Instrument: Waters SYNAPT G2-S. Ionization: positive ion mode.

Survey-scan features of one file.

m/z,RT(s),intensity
195.1571,1096,1.2e3
539.1666,1096,1.1e3
432.2793,1096,9.8e2
280.1910,1096,8.6e2
224.1286,1096,8.2e2
256.2636,1096,8.1e2
269.2671,1096,6.8e2
441.3224,1096,6.0e2
678.4756,1096,6.0e2
838.7820,1096,6.0e2
267.9990,1096,4.3e2
773.5947,1096,4.1e2
613.1814,1100,5.0e3
170.1366,1100,9.1e2
665.4591,1100,8.9e2
427.3893,1100,8.7e2
103.0759,1100,6.7e2
267.2079,1100,6.5e2
349.3285,1100,6.1e2
839.6297,1100,5.5e2
198.1856,1100,5.4e2
746.5522,1100,5.3e2
151.0975,1100,4.0e2
136.1124,1100,3.6e2
210.1834,1104,8.8e2
459.2790,1104,8.6e2
764.2194,1104,7.7e2
615.1795,1104,7.6e2
652.4140,1104,7.2e2
239.1485,1104,7.2e2
549.4809,1104,6.9e2
752.6349,1104,6.1e2
290.1758,1104,6.1e2
570.4562,1104,5.9e2
831.6634,1104,5.6e2
684.5551,1104,5.5e2
694.6264,1104,5.2e2
537.4951,1104,5.1e2
365.1046,1104,4.8e2
786.6027,1108,1.3e3
